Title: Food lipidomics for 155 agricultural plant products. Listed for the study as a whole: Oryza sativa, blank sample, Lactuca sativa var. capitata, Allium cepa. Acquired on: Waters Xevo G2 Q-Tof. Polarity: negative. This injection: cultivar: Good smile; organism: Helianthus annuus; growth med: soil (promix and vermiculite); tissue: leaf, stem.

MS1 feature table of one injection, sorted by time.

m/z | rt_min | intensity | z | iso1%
226.898 | 7.45 | 1.8e2 | - | -
694.466 | 7.45 | 6.1e2 | - | -
1444.918 | 7.45 | 3.3e2 | - | -
136.055 | 7.45 | 3.0e2 | - | -
1450.992 | 7.45 | 2.6e2 | - | -
698.492 | 7.45 | 1.5e2 | - | -
1397.952 | 7.45 | 2.6e2 | - | -
1423.978 | 7.46 | 3.6e2 | 1 | 78
1445.957 | 7.46 | 3.2e2 | - | -
699.499 | 7.46 | 3.6e2 | - | -
1421.932 | 7.46 | 3.4e2 | - | -
691.439 | 7.46 | 3.0e2 | - | -
951.519 | 7.47 | 4.4e2 | - | -
199.803 | 7.47 | 3.3e2 | - | -
517.466 | 7.47 | 2.4e2 | - | -
673.499 | 7.47 | 2.3e2 | - | -
137.006 | 7.47 | 2.2e2 | - | -
802.562 | 7.47 | 2.2e2 | - | -
938.545 | 7.47 | 4.3e2 | 1 | 66
673.485 | 7.47 | 3.1e2 | - | -
842.591 | 7.47 | 2.3e2 | - | -
106.043 | 7.47 | 1.9e2 | - | -
871.641 | 7.48 | 4.3e2 | - | -
1448.966 | 7.48 | 3.9e2 | - | -
195.811 | 7.48 | 3.8e2 | - | -
142.880 | 7.48 | 2.6e2 | - | -
101.936 | 7.48 | 2.3e2 | - | -
697.486 | 7.48 | 5.8e2 | - | -
937.523 | 7.48 | 5.6e2 | - | -
868.607 | 7.48 | 4.2e2 | - | -
546.504 | 7.48 | 3.8e2 | - | -
199.808 | 7.48 | 2.2e2 | - | -
123.057 | 7.48 | 2.4e2 | - | -
791.417 | 7.48 | 2.1e2 | - | -
952.517 | 7.49 | 3.7e2 | - | -
627.578 | 7.49 | 3.2e2 | - | -
139.009 | 7.49 | 2.3e2 | - | -
1446.965 | 7.49 | 3.2e2 | - | -
692.441 | 7.49 | 3.1e2 | - | -
674.492 | 7.49 | 3.0e2 | - | -
938.526 | 7.50 | 6.2e2 | - | -
142.888 | 7.50 | 2.5e2 | - | -
758.474 | 7.50 | 2.3e2 | - | -
669.450 | 7.50 | 7.1e2 | - | -
1423.947 | 7.50 | 3.4e2 | - | -
320.720 | 7.51 | 2.2e2 | - | -
101.935 | 7.51 | 2.7e2 | - | -
869.615 | 7.51 | 2.0e2 | - | -
603.572 | 7.52 | 7.4e2 | - | -
1443.926 | 7.52 | 2.2e2 | - | -
933.733 | 7.52 | 4.6e2 | - | -
670.464 | 7.52 | 3.1e2 | - | -
124.058 | 7.52 | 2.3e2 | - | -
1425.963 | 7.52 | 1.9e2 | - | -
158.973 | 7.53 | 6.4e2 | - | -
167.874 | 7.53 | 2.6e2 | - | -
1446.926 | 7.53 | 2.7e2 | - | -
1449.970 | 7.53 | 2.4e2 | - | -
322.716 | 7.53 | 2.0e2 | - | -
934.744 | 7.54 | 2.4e2 | - | -
134.034 | 7.54 | 1.9e2 | - | -
933.718 | 7.54 | 4.2e2 | 1 | 56
1447.949 | 7.55 | 4.8e2 | - | -
945.781 | 7.55 | 4.4e2 | 1 | 52
673.484 | 7.55 | 4.2e2 | - | -
142.884 | 7.55 | 2.0e2 | - | -
136.053 | 7.55 | 2.0e2 | - | -
1139.866 | 7.55 | 4.2e2 | - | -
842.583 | 7.55 | 2.5e2 | - | -
872.627 | 7.55 | 1.6e2 | - | -
697.478 | 7.55 | 5.3e2 | - | -
320.719 | 7.55 | 3.5e2 | - | -
936.712 | 7.55 | 2.3e2 | - | -
603.572 | 7.56 | 4.3e2 | - | -
164.839 | 7.56 | 1.6e2 | - | -
176.846 | 7.56 | 6.7e2 | - | -
696.469 | 7.56 | 5.7e2 | - | -
722.467 | 7.56 | 3.2e2 | - | -
1140.878 | 7.56 | 2.2e2 | - | -
221.845 | 7.56 | 1.7e2 | - | -
692.452 | 7.56 | 1.5e2 | - | -
1445.946 | 7.57 | 5.8e2 | 1 | 57
1449.985 | 7.57 | 4.2e2 | - | -
116.929 | 7.57 | 1.7e2 | - | -
127.049 | 7.57 | 1.6e2 | - | -
180.841 | 7.58 | 6.3e2 | - | -
144.883 | 7.58 | 2.8e2 | - | -
723.486 | 7.58 | 2.5e2 | - | -
536.436 | 7.58 | 3.7e2 | 1 | 52
1424.957 | 7.58 | 3.3e2 | 1 | 92
197.811 | 7.58 | 3.2e2 | - | -
793.449 | 7.58 | 2.3e2 | - | -
545.499 | 7.58 | 6.3e2 | 1 | 34
712.476 | 7.58 | 1.6e2 | - | -
1447.957 | 7.59 | 5.6e2 | - | -
106.044 | 7.59 | 1.7e2 | - | -
697.488 | 7.59 | 6.0e2 | - | -
938.542 | 7.59 | 4.3e2 | 1 | 78
123.057 | 7.59 | 2.8e2 | - | -
522.535 | 7.59 | 1.9e2 | - | -
158.976 | 7.60 | 5.6e2 | - | -
195.817 | 7.60 | 3.0e2 | - | -
856.602 | 7.60 | 2.5e2 | - | -
219.847 | 7.60 | 2.4e2 | - | -
769.432 | 7.60 | 2.4e2 | - | -
870.624 | 7.60 | 7.0e2 | - | -
1399.963 | 7.60 | 5.5e2 | - | -
673.477 | 7.60 | 5.1e2 | - | -
1446.945 | 7.60 | 4.1e2 | - | -
692.433 | 7.60 | 3.0e2 | - | -
134.037 | 7.60 | 2.2e2 | - | -
725.511 | 7.60 | 1.6e2 | - | -
842.611 | 7.60 | 1.5e2 | - | -
696.480 | 7.60 | 6.8e2 | - | -
1422.948 | 7.60 | 2.4e2 | - | -
802.558 | 7.60 | 2.3e2 | - | -
721.965 | 7.60 | 1.6e2 | - | -
758.477 | 7.61 | 2.6e2 | - | -
803.584 | 7.61 | 6.2e2 | - | -
691.431 | 7.61 | 4.6e2 | - | -
1445.970 | 7.61 | 3.7e2 | - | -
699.490 | 7.61 | 3.2e2 | - | -
1423.951 | 7.62 | 4.8e2 | - | -
1449.989 | 7.62 | 4.8e2 | - | -
197.807 | 7.62 | 3.7e2 | - | -
142.889 | 7.62 | 1.7e2 | - | -
842.597 | 7.62 | 3.2e2 | - | -
1447.947 | 7.63 | 5.6e2 | - | -
843.590 | 7.63 | 2.8e2 | - | -
723.989 | 7.63 | 2.7e2 | - | -
199.810 | 7.63 | 2.0e2 | - | -
106.041 | 7.63 | 1.8e2 | - | -
741.470 | 7.63 | 1.7e2 | - | -
771.402 | 7.63 | 1.8e2 | - | -
670.463 | 7.64 | 3.6e2 | - | -
195.812 | 7.64 | 3.1e2 | - | -
194.083 | 7.64 | 2.1e2 | - | -
180.840 | 7.65 | 5.8e2 | - | -
142.884 | 7.65 | 4.8e2 | - | -
770.416 | 7.65 | 3.2e2 | - | -
955.752 | 7.65 | 1.9e2 | - | -
110.040 | 7.65 | 1.5e2 | - | -
938.557 | 7.65 | 3.6e2 | - | -
842.610 | 7.65 | 3.2e2 | - | -
546.492 | 7.66 | 3.4e2 | - | -
937.541 | 7.66 | 3.4e2 | - | -
320.713 | 7.66 | 1.7e2 | - | -
672.469 | 7.67 | 5.8e2 | - | -
1423.951 | 7.67 | 2.1e2 | - | -
937.519 | 7.67 | 1.9e2 | - | -
670.448 | 7.67 | 1.9e2 | - | -
231.934 | 7.67 | 1.7e2 | - | -
1115.879 | 7.67 | 3.0e2 | 1 | 83
842.598 | 7.67 | 2.5e2 | - | -
692.436 | 7.67 | 2.3e2 | - | -
1443.927 | 7.67 | 2.2e2 | - | -
320.716 | 7.67 | 1.8e2 | - | -
322.724 | 7.68 | 2.0e2 | - | -
142.881 | 7.68 | 1.9e2 | - | -
113.000 | 7.68 | 1.5e2 | - | -
1446.950 | 7.68 | 2.7e2 | - | -
938.539 | 7.68 | 2.1e2 | - | -
872.642 | 7.68 | 1.9e2 | - | -
180.836 | 7.68 | 4.5e2 | - | -
1421.937 | 7.68 | 1.9e2 | 1 | 74
970.771 | 7.68 | 1.6e2 | - | -
697.479 | 7.69 | 4.1e2 | 1 | 54
670.434 | 7.69 | 2.4e2 | - | -
182.839 | 7.69 | 1.7e2 | - | -
201.961 | 7.69 | 3.8e2 | - | -
106.042 | 7.69 | 2.8e2 | - | -
144.880 | 7.70 | 4.3e2 | - | -
673.486 | 7.70 | 3.3e2 | - | -
674.475 | 7.70 | 1.9e2 | - | -
320.722 | 7.70 | 1.6e2 | - | -
199.807 | 7.70 | 1.6e2 | - | -
969.779 | 7.70 | 2.8e2 | - | -
322.712 | 7.70 | 6.6e2 | - | -
197.812 | 7.70 | 4.0e2 | - | -
120.055 | 7.70 | 2.6e2 | - | -
573.528 | 7.70 | 1.7e2 | - | -
157.931 | 7.70 | 1.7e2 | - | -
195.813 | 7.71 | 2.0e2 | - | -
1445.966 | 7.71 | 2.5e2 | - | -
1115.864 | 7.72 | 5.3e2 | - | -
697.488 | 7.72 | 3.6e2 | - | -
769.415 | 7.72 | 2.5e2 | - | -
121.043 | 7.72 | 2.2e2 | - | -
868.594 | 7.72 | 2.1e2 | - | -
517.461 | 7.72 | 1.6e2 | - | -
958.768 | 7.73 | 4.3e2 | - | -
698.497 | 7.73 | 3.6e2 | - | -
1423.965 | 7.73 | 2.0e2 | 1 | 89
136.054 | 7.73 | 1.7e2 | - | -
133.040 | 7.73 | 1.5e2 | - | -
699.487 | 7.73 | 2.0e2 | - | -
672.469 | 7.74 | 5.4e2 | - | -
102.932 | 7.74 | 1.5e2 | - | -
545.493 | 7.75 | 7.2e2 | - | -
1116.871 | 7.75 | 3.7e2 | - | -
957.770 | 7.76 | 5.6e2 | - | -
1103.884 | 7.77 | 4.3e2 | - | -
969.791 | 7.77 | 2.7e2 | - | -
142.883 | 7.77 | 2.3e2 | - | -
951.531 | 7.77 | 2.2e2 | - | -
101.933 | 7.77 | 1.6e2 | - | -
756.464 | 7.77 | 1.5e2 | - | -
562.564 | 7.77 | 5.8e2 | - | -
871.628 | 7.77 | 2.4e2 | - | -
320.716 | 7.78 | 2.4e2 | - | -
546.502 | 7.78 | 2.4e2 | - | -
1447.975 | 7.78 | 4.3e2 | - | -
697.483 | 7.78 | 4.2e2 | - | -
195.810 | 7.78 | 3.4e2 | - | -
947.756 | 7.78 | 1.5e2 | - | -
1425.986 | 7.79 | 1.6e2 | - | -
1116.871 | 7.79 | 2.2e2 | - | -
1445.969 | 7.79 | 1.9e2 | - | -
669.450 | 7.80 | 6.7e2 | - | -
195.815 | 7.80 | 2.1e2 | - | -
110.040 | 7.80 | 1.8e2 | - | -
750.619 | 7.80 | 6.7e2 | 1 | 22
148.052 | 7.80 | 3.4e2 | - | -
159.977 | 7.80 | 2.5e2 | - | -
134.038 | 7.81 | 2.8e2 | - | -
939.531 | 7.81 | 2.5e2 | - | -
144.924 | 7.81 | 1.6e2 | - | -
106.043 | 7.81 | 2.6e2 | - | -
1445.929 | 7.81 | 2.4e2 | - | -
1104.881 | 7.82 | 2.5e2 | - | -
1421.924 | 7.82 | 1.6e2 | - | -
937.549 | 7.82 | 5.1e2 | - | -
106.040 | 7.82 | 4.6e2 | - | -
870.617 | 7.82 | 4.5e2 | - | -
670.458 | 7.82 | 2.9e2 | - | -
546.508 | 7.82 | 2.1e2 | - | -
698.492 | 7.83 | 4.1e2 | - | -
751.636 | 7.83 | 2.5e2 | - | -
293.181 | 7.83 | 1.8e2 | - | -
123.056 | 7.83 | 2.3e2 | - | -
842.602 | 7.83 | 1.8e2 | - | -
1449.980 | 7.84 | 2.8e2 | - | -
758.455 | 7.84 | 4.5e2 | - | -
747.616 | 7.84 | 4.4e2 | - | -
322.718 | 7.84 | 3.2e2 | - | -
957.784 | 7.84 | 3.1e2 | - | -
870.633 | 7.84 | 3.1e2 | - | -
793.431 | 7.84 | 2.3e2 | - | -
694.456 | 7.84 | 4.8e2 | - | -
197.810 | 7.85 | 3.6e2 | - | -
320.722 | 7.85 | 2.1e2 | - | -
127.055 | 7.85 | 1.6e2 | - | -
937.528 | 7.85 | 3.7e2 | - | -
970.777 | 7.86 | 2.9e2 | - | -
692.442 | 7.86 | 2.5e2 | - | -
148.055 | 7.86 | 2.1e2 | - | -
195.810 | 7.86 | 4.8e2 | - | -
769.446 | 7.86 | 1.8e2 | - | -
691.441 | 7.87 | 3.4e2 | - | -
144.884 | 7.87 | 3.1e2 | - | -
517.455 | 7.87 | 1.8e2 | - | -
699.505 | 7.87 | 1.6e2 | - | -
939.550 | 7.87 | 3.9e2 | - | -
951.526 | 7.87 | 2.9e2 | - | -
969.776 | 7.87 | 5.8e2 | - | -
121.035 | 7.88 | 2.3e2 | - | -
221.845 | 7.88 | 2.2e2 | - | -
101.936 | 7.88 | 1.7e2 | - | -
545.495 | 7.88 | 3.4e2 | - | -
937.540 | 7.88 | 2.6e2 | - | -
322.712 | 7.88 | 1.7e2 | - | -
1447.970 | 7.89 | 1.9e2 | - | -
870.611 | 7.89 | 3.2e2 | - | -
759.448 | 7.89 | 2.4e2 | - | -
870.626 | 7.90 | 3.5e2 | 1 | 51
769.429 | 7.90 | 2.7e2 | - | -
694.452 | 7.90 | 4.2e2 | - | -
1445.935 | 7.90 | 2.2e2 | - | -
673.475 | 7.91 | 5.0e2 | - | -
121.041 | 7.91 | 3.2e2 | - | -
110.038 | 7.91 | 3.1e2 | - | -
130.042 | 7.92 | 1.7e2 | - | -
734.460 | 7.92 | 1.6e2 | - | -
751.623 | 7.92 | 3.1e2 | - | -
756.441 | 7.92 | 2.0e2 | - | -
485.284 | 7.93 | 2.6e2 | - | -
123.056 | 7.93 | 2.4e2 | - | -
673.484 | 7.93 | 3.6e2 | - | -
123.059 | 7.94 | 5.3e2 | - | -
180.843 | 7.94 | 4.9e2 | - | -
871.638 | 7.94 | 2.9e2 | - | -
1216.873 | 7.94 | 2.5e2 | - | -
961.765 | 7.94 | 3.4e2 | - | -
989.796 | 7.94 | 1.8e2 | - | -
1443.938 | 7.94 | 1.8e2 | - | -
195.810 | 7.94 | 3.3e2 | - | -
963.763 | 7.94 | 2.1e2 | 1 | 78
1423.981 | 7.94 | 2.0e2 | - | -
697.470 | 7.95 | 3.1e2 | - | -
134.036 | 7.95 | 2.8e2 | - | -
124.052 | 7.95 | 1.6e2 | - | -
180.840 | 7.96 | 5.3e2 | - | -
201.962 | 7.96 | 2.3e2 | - | -
1119.893 | 7.96 | 5.4e2 | 1 | 38
734.462 | 7.96 | 2.4e2 | - | -
769.438 | 7.96 | 1.9e2 | - | -
159.973 | 7.96 | 1.5e2 | - | -
106.041 | 7.97 | 4.2e2 | - | -
951.511 | 7.97 | 4.1e2 | - | -
699.507 | 7.97 | 1.6e2 | - | -
157.935 | 7.97 | 1.6e2 | - | -
174.957 | 7.97 | 1.8e2 | - | -
629.586 | 7.97 | 2.7e2 | - | -
974.786 | 7.97 | 2.3e2 | - | -
963.748 | 7.98 | 6.2e2 | - | -
694.458 | 7.98 | 4.8e2 | - | -
575.569 | 7.98 | 3.8e2 | - | -
791.413 | 7.98 | 1.8e2 | - | -
973.802 | 7.98 | 4.5e2 | - | -
545.495 | 7.98 | 3.0e2 | - | -
158.975 | 7.99 | 6.7e2 | - | -
696.474 | 7.99 | 4.9e2 | - | -
219.847 | 7.99 | 2.1e2 | - | -
199.808 | 7.99 | 1.8e2 | - | -
180.844 | 7.99 | 5.6e2 | - | -
937.522 | 7.99 | 3.2e2 | - | -
672.472 | 8.00 | 6.8e2 | - | -
197.808 | 8.00 | 4.4e2 | - | -
961.761 | 8.00 | 3.4e2 | - | -
169.877 | 8.00 | 1.6e2 | - | -
793.434 | 8.00 | 1.6e2 | - | -
195.814 | 8.00 | 2.5e2 | - | -
734.450 | 8.00 | 1.7e2 | - | -
871.636 | 8.01 | 2.3e2 | - | -
756.440 | 8.01 | 3.9e2 | - | -
951.519 | 8.01 | 1.7e2 | - | -
697.483 | 8.02 | 4.1e2 | - | -
101.937 | 8.02 | 2.8e2 | - | -
1446.967 | 8.02 | 1.9e2 | - | -
575.591 | 8.02 | 1.7e2 | - | -
157.932 | 8.03 | 1.5e2 | - | -
988.780 | 8.03 | 2.5e2 | - | -
937.535 | 8.04 | 3.6e2 | - | -
576.596 | 8.04 | 4.2e2 | - | -
691.442 | 8.05 | 5.0e2 | - | -
106.042 | 8.05 | 2.0e2 | - | -
1445.929 | 8.05 | 1.8e2 | - | -
696.473 | 8.06 | 4.4e2 | - | -
694.459 | 8.06 | 2.8e2 | - | -
802.547 | 8.06 | 2.1e2 | - | -
753.416 | 8.06 | 1.7e2 | - | -
148.056 | 8.06 | 1.6e2 | - | -
101.933 | 8.06 | 1.6e2 | - | -
180.839 | 8.06 | 5.7e2 | - | -
1425.979 | 8.07 | 1.4e2 | - | -
320.717 | 8.07 | 2.8e2 | - | -
546.502 | 8.07 | 1.8e2 | - | -
1117.893 | 8.08 | 1.5e2 | - | -
971.771 | 8.09 | 3.0e2 | - | -
142.884 | 8.09 | 2.5e2 | - | -
197.808 | 8.09 | 2.5e2 | - | -
322.719 | 8.09 | 2.4e2 | - | -
573.531 | 8.09 | 1.7e2 | - | -
134.893 | 8.10 | 2.2e2 | - | -
694.473 | 8.11 | 2.8e2 | - | -
195.813 | 8.11 | 2.3e2 | - | -
124.050 | 8.11 | 1.8e2 | - | -
791.428 | 8.11 | 1.7e2 | - | -
144.883 | 8.11 | 4.2e2 | - | -
1131.912 | 8.12 | 2.7e2 | - | -
939.524 | 8.13 | 2.2e2 | - | -
937.536 | 8.13 | 4.4e2 | - | -
871.617 | 8.13 | 1.5e2 | - | -
698.486 | 8.13 | 1.5e2 | - | -
673.479 | 8.13 | 3.4e2 | - | -
144.880 | 8.14 | 2.8e2 | - | -
938.532 | 8.14 | 2.2e2 | - | -
672.467 | 8.15 | 7.4e2 | - | -
587.573 | 8.15 | 2.4e2 | - | -
696.471 | 8.15 | 4.7e2 | - | -
871.637 | 8.15 | 2.4e2 | - | -
952.534 | 8.16 | 2.6e2 | - | -
756.448 | 8.16 | 2.1e2 | - | -
791.411 | 8.17 | 2.4e2 | - | -
134.036 | 8.17 | 2.1e2 | - | -
134.900 | 8.17 | 1.7e2 | - | -
485.285 | 8.17 | 1.6e2 | - | -
101.935 | 8.17 | 2.1e2 | - | -
137.036 | 8.18 | 1.5e2 | - | -
870.620 | 8.18 | 4.5e2 | - | -
148.051 | 8.18 | 2.6e2 | - | -
123.058 | 8.18 | 1.9e2 | - | -
112.996 | 8.18 | 1.9e2 | - | -
180.841 | 8.18 | 7.3e2 | - | -
106.042 | 8.18 | 2.2e2 | - | -
187.941 | 8.18 | 2.0e2 | - | -
635.595 | 8.18 | 1.6e2 | - | -
729.438 | 8.18 | 1.6e2 | - | -
985.810 | 8.19 | 2.5e2 | - | -
127.051 | 8.19 | 2.3e2 | - | -
